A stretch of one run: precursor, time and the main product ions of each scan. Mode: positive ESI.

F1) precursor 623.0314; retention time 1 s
MZ | intensity
269.9228 | 0.061
287.9348 | 0.049
289.9314 | 0.075
290.9146 | 0.050
291.9274 | 0.041
329.9487 | 0.047
331.9439 | 0.134
333.9386 | 0.044
351.9502 | 0.092
353.9449 | 0.055
373.9558 | 0.046
393.9634 | 0.254
413.9698 | 0.166
415.9658 | 0.139
455.9831 | 0.204
457.9779 | 0.070
475.9894 | 0.248
477.9846 | 0.395
540.0039 | 1.000
541.0059 | 0.105
558.0144 | 0.339
623.0316 | 0.970

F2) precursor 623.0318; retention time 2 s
MZ | intensity
125.9657 | 0.046
269.9232 | 0.058
287.9344 | 0.056
289.9308 | 0.087
290.9151 | 0.050
291.9260 | 0.046
329.9480 | 0.047
331.9432 | 0.137
333.9390 | 0.048
351.9511 | 0.112
373.9560 | 0.047
393.9639 | 0.248
413.9697 | 0.175
415.9662 | 0.163
455.9834 | 0.220
457.9791 | 0.060
475.9887 | 0.234
477.9849 | 0.385
540.0038 | 1.000
541.0065 | 0.104
558.0148 | 0.326
623.0313 | 0.960

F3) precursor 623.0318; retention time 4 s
MZ | intensity
125.9658 | 0.056
269.9234 | 0.048
287.9356 | 0.047
289.9314 | 0.079
290.9154 | 0.048
291.9256 | 0.046
329.9491 | 0.046
331.9435 | 0.135
333.9386 | 0.049
351.9512 | 0.104
373.9554 | 0.047
393.9630 | 0.242
413.9711 | 0.173
415.9659 | 0.134
455.9832 | 0.206
457.9801 | 0.067
475.9896 | 0.236
477.9853 | 0.394
540.0040 | 1.000
541.0065 | 0.102
558.0154 | 0.317
623.0318 | 0.951

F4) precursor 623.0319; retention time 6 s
MZ | intensity
125.9656 | 0.046
269.9225 | 0.049
287.9352 | 0.057
289.9302 | 0.077
290.9141 | 0.055
331.9440 | 0.134
351.9505 | 0.098
353.9466 | 0.048
373.9565 | 0.049
393.9632 | 0.255
395.9596 | 0.047
413.9704 | 0.160
415.9671 | 0.141
455.9826 | 0.224
457.9789 | 0.069
475.9896 | 0.251
477.9850 | 0.410
478.9827 | 0.045
540.0038 | 1.000
541.0062 | 0.101
558.0153 | 0.336
623.0314 | 0.992

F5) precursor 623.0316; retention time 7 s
MZ | intensity
125.9654 | 0.045
269.9237 | 0.051
289.9307 | 0.074
290.9162 | 0.052
329.9476 | 0.050
331.9441 | 0.129
333.9391 | 0.045
351.9508 | 0.091
353.9462 | 0.047
373.9553 | 0.047
393.9634 | 0.248
395.9587 | 0.044
413.9699 | 0.153
415.9664 | 0.142
455.9822 | 0.217
457.9789 | 0.064
475.9891 | 0.239
477.9851 | 0.402
540.0034 | 1.000
541.0071 | 0.106
558.0145 | 0.328
623.0311 | 0.947

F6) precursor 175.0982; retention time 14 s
MZ | intensity
70.0318 | 1.000
71.0156 | 0.059
71.0359 | 0.071
82.9682 | 0.052
84.9823 | 0.097
96.9833 | 0.051
100.9795 | 0.230
101.9881 | 0.038
102.9792 | 0.046
102.9945 | 0.090
110.9767 | 0.046
114.9965 | 0.083
116.0433 | 0.054
118.9923 | 0.329
119.9916 | 0.058
121.0075 | 0.114
130.0720 | 0.165
133.0112 | 0.047
137.0045 | 0.146
139.0076 | 0.039
145.0099 | 0.034
151.0202 | 0.054

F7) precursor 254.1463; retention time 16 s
MZ | intensity
70.0318 | 0.041
98.0310 | 0.151
122.0701 | 0.047
125.0450 | 0.261
154.0507 | 0.029
166.1123 | 0.038
167.0964 | 0.458
168.0999 | 0.035
194.1100 | 0.115
195.0938 | 1.000
196.0970 | 0.094
197.1077 | 0.021
254.1467 | 0.067

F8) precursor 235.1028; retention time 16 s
MZ | intensity
70.0321 | 0.058
81.0129 | 0.034
82.0211 | 0.096
83.0293 | 0.062
93.0149 | 0.076
110.0436 | 1.000
111.0462 | 0.041
121.0133 | 0.039
137.0459 | 0.023
138.0421 | 0.021
149.0477 | 0.032
154.0504 | 0.063
162.0808 | 0.161
166.0394 | 0.045
207.1062 | 0.062
217.0910 | 0.071
235.1031 | 0.369

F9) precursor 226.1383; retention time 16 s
MZ | intensity
70.0320 | 0.150
84.0496 | 0.097
98.0308 | 0.056
112.0485 | 0.060
125.0451 | 1.000
126.0492 | 0.059
127.0600 | 0.027
136.0872 | 0.032
141.0786 | 0.056
153.0430 | 0.098
154.0508 | 0.547
155.0543 | 0.043
165.0807 | 0.021
169.0759 | 0.051
181.1136 | 0.179
209.1107 | 0.690
210.1136 | 0.056
211.0901 | 0.031
211.1241 | 0.029
226.1388 | 0.038

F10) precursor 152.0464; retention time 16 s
MZ | intensity
70.0318 | 0.113
77.0070 | 0.131
79.0232 | 0.131
80.0194 | 0.159
81.0250 | 0.093
82.0333 | 0.075
84.0484 | 0.088
94.0342 | 0.183
95.0183 | 0.073
105.0167 | 0.075
106.0366 | 0.242
107.0425 | 0.078
109.0213 | 0.065
110.0078 | 0.108
116.9961 | 0.060
122.0364 | 0.062
123.0389 | 0.071
124.0497 | 0.168
127.0624 | 0.065
134.0351 | 1.000
135.0049 | 0.489
135.0380 | 0.228

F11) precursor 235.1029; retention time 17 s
MZ | intensity
70.0319 | 0.057
81.0127 | 0.036
82.0209 | 0.106
83.0291 | 0.067
93.0146 | 0.068
110.0436 | 1.000
111.0467 | 0.044
121.0132 | 0.050
137.0464 | 0.030
138.0419 | 0.020
149.0474 | 0.038
154.0510 | 0.053
162.0803 | 0.147
166.0389 | 0.045
207.1053 | 0.061
217.0910 | 0.079
235.1024 | 0.389

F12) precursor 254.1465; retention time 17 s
MZ | intensity
70.0321 | 0.050
98.0307 | 0.172
122.0702 | 0.046
125.0449 | 0.263
154.0504 | 0.030
166.1122 | 0.033
167.0963 | 0.455
168.0989 | 0.040
194.1091 | 0.121
195.0937 | 1.000
196.0970 | 0.089
254.1466 | 0.070

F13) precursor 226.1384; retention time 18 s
MZ | intensity
70.0319 | 0.153
84.0497 | 0.172
97.0474 | 0.023
98.0310 | 0.077
112.0482 | 0.076
113.0070 | 0.022
125.0449 | 1.000
126.0485 | 0.069
136.0869 | 0.032
137.0450 | 0.026
141.0430 | 0.038
141.0778 | 0.066
153.0428 | 0.080
154.0510 | 0.488
155.0550 | 0.034
169.0754 | 0.045
181.1131 | 0.161
183.1281 | 0.022
209.1104 | 0.641
210.1136 | 0.077
211.0893 | 0.039
226.1380 | 0.029

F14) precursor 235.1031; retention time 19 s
MZ | intensity
70.0314 | 0.033
81.0134 | 0.034
82.0210 | 0.081
83.0289 | 0.052
93.0144 | 0.073
110.0436 | 1.000
111.0464 | 0.053
121.0128 | 0.038
149.0475 | 0.033
154.0510 | 0.053
162.0804 | 0.148
166.0398 | 0.042
207.1067 | 0.060
217.0909 | 0.062
235.1028 | 0.341

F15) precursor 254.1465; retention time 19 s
MZ | intensity
70.0315 | 0.059
84.0484 | 0.022
98.0310 | 0.172
110.0433 | 0.055
122.0706 | 0.036
125.0452 | 0.292
166.1122 | 0.053
167.0959 | 0.510
168.0975 | 0.037
194.1098 | 0.132
195.0938 | 1.000
196.0978 | 0.082
254.1451 | 0.070

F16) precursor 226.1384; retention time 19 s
MZ | intensity
70.0315 | 0.189
84.0501 | 0.155
98.0304 | 0.107
99.0256 | 0.037
112.0485 | 0.050
124.0486 | 0.030
125.0449 | 1.000
126.0492 | 0.059
127.0587 | 0.029
129.0761 | 0.044
136.0862 | 0.028
139.0603 | 0.038
141.0406 | 0.027
141.0796 | 0.160
153.0425 | 0.107
154.0513 | 0.639
155.0544 | 0.047
169.0759 | 0.128
181.1125 | 0.146
209.1108 | 0.673
210.1141 | 0.076
226.1385 | 0.038

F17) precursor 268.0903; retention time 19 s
MZ | intensity
84.0496 | 0.027
86.0300 | 0.022
98.0301 | 0.029
110.0434 | 0.099
119.0089 | 0.044
120.0544 | 0.029
136.0371 | 1.000
137.0222 | 0.049
137.0393 | 0.049
141.0413 | 0.105
156.0542 | 0.020
164.0966 | 0.027
165.0813 | 0.092
183.0926 | 0.100
210.1050 | 0.054
211.0898 | 0.466

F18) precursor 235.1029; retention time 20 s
MZ | intensity
70.0318 | 0.051
81.0131 | 0.035
82.0211 | 0.090
83.0291 | 0.059
93.0148 | 0.068
95.0306 | 0.020
110.0435 | 1.000
111.0464 | 0.044
121.0133 | 0.039
137.0467 | 0.024
138.0425 | 0.023
149.0473 | 0.034
154.0507 | 0.054
162.0806 | 0.154
166.0396 | 0.044
207.1059 | 0.072
217.0909 | 0.076
235.1027 | 0.392

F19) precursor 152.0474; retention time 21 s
MZ | intensity
70.0316 | 0.062
77.0059 | 0.103
79.0221 | 0.081
80.0175 | 0.153
81.0251 | 0.116
82.0086 | 0.039
94.0350 | 0.249
95.0183 | 0.050
95.0417 | 0.053
105.0173 | 0.091
106.0361 | 0.262
107.0432 | 0.052
108.0150 | 0.062
110.0069 | 0.236
122.0336 | 0.050
123.0402 | 0.064
124.0492 | 0.122
134.0350 | 1.000
135.0051 | 0.311
135.0396 | 0.159
135.9890 | 0.071
136.0093 | 0.039

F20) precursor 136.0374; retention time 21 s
MZ | intensity
66.9944 | 0.020
82.0092 | 0.023
91.0241 | 0.087
91.9947 | 0.244
94.0106 | 0.081
95.0140 | 0.021
107.0202 | 0.049
109.0234 | 0.049
110.0065 | 0.066
119.0085 | 1.000
120.0108 | 0.080
136.0368 | 0.460

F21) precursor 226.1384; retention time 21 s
MZ | intensity
70.0318 | 0.145
84.0494 | 0.117
98.0310 | 0.040
112.0481 | 0.071
125.0451 | 1.000
126.0488 | 0.054
136.0870 | 0.046
153.0429 | 0.077
154.0509 | 0.537
155.0541 | 0.036
181.1134 | 0.165
209.1104 | 0.698
210.1132 | 0.060
226.1379 | 0.029

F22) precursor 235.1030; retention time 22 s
MZ | intensity
70.0318 | 0.057
81.0129 | 0.037
82.0212 | 0.099
83.0288 | 0.078
93.0150 | 0.083
110.0436 | 1.000
111.0465 | 0.042
121.0134 | 0.038
137.0464 | 0.022
149.0473 | 0.029
154.0508 | 0.044
162.0805 | 0.133
166.0391 | 0.028
207.1059 | 0.052
217.0910 | 0.054
235.1028 | 0.282

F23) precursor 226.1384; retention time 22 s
MZ | intensity
70.0318 | 0.147
84.0496 | 0.113
97.0467 | 0.020
98.0304 | 0.041
112.0485 | 0.070
125.0450 | 1.000
126.0487 | 0.046
136.0869 | 0.045
153.0427 | 0.083
154.0509 | 0.548
155.0545 | 0.027
181.1131 | 0.160
209.1103 | 0.676
210.1132 | 0.065
226.1388 | 0.034

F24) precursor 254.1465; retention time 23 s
MZ | intensity
70.0317 | 0.047
97.0467 | 0.026
98.0309 | 0.169
122.0705 | 0.057
125.0451 | 0.283
154.0506 | 0.024
166.1115 | 0.058
167.0963 | 0.536
168.0995 | 0.047
194.1095 | 0.178
195.0936 | 1.000
196.0966 | 0.085
220.0909 | 0.024
254.1460 | 0.082

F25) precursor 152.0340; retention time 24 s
MZ | intensity
70.0324 | 0.264
77.0048 | 0.037
80.0171 | 0.043
82.0335 | 0.145
103.0262 | 0.054
107.0075 | 0.144
108.0169 | 0.066
109.0200 | 0.041
110.0062 | 0.339
127.0606 | 0.059
128.0208 | 0.074
133.0249 | 0.056
134.0341 | 0.144
135.0052 | 1.000
135.0357 | 0.052
135.9897 | 0.038
136.0084 | 0.036
150.0535 | 0.055
152.0337 | 0.243

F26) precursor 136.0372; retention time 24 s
MZ | intensity
65.0046 | 0.028
66.9953 | 0.024
82.0079 | 0.037
91.0237 | 0.032
91.9942 | 0.297
94.0111 | 0.035
107.0200 | 0.023
109.0223 | 0.054
110.0065 | 0.051
119.0087 | 1.000
120.0106 | 0.118
136.0371 | 0.451

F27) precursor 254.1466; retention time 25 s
MZ | intensity
70.0320 | 0.045
98.0309 | 0.150
122.0703 | 0.045
125.0450 | 0.275
154.0512 | 0.026
166.1120 | 0.036
167.0965 | 0.466
168.0995 | 0.036
194.1095 | 0.114
195.0938 | 1.000
196.0969 | 0.092
254.1464 | 0.074

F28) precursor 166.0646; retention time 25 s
MZ | intensity
77.0062 | 0.047
79.0224 | 0.043
91.0241 | 0.116
93.0401 | 0.073
95.0193 | 0.026
103.0256 | 1.000
104.0292 | 0.088
105.0169 | 0.023
118.0383 | 0.025
119.0456 | 0.023
120.0543 | 0.946
121.0577 | 0.091

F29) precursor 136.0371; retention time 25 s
MZ | intensity
64.9802 | 0.041
66.9950 | 0.024
91.0243 | 0.040
91.9933 | 0.191
94.0102 | 0.051
109.0253 | 0.032
119.0089 | 1.000
120.0107 | 0.080
136.0370 | 0.417

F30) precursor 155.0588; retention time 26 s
MZ | intensity
70.0318 | 0.801
71.0344 | 0.121
72.9038 | 0.165
80.0178 | 0.068
82.0328 | 0.458
83.0418 | 0.066
84.0495 | 0.061
85.0094 | 0.135
93.0131 | 0.051
98.0306 | 0.130
99.0630 | 0.202
108.0553 | 0.055
114.0148 | 0.050
114.9207 | 0.049
125.0445 | 0.072
127.0600 | 0.240
132.9321 | 0.165
136.0519 | 0.135
153.0425 | 0.064
155.0578 | 1.000

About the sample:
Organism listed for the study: Skin microbe isolates
Instrument: impact HD
Study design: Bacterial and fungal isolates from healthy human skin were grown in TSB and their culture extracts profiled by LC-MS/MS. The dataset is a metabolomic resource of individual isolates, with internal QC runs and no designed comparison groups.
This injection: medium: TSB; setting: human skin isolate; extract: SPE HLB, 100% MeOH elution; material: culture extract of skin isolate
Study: Human Skin Microbiome Isolates
Keywords: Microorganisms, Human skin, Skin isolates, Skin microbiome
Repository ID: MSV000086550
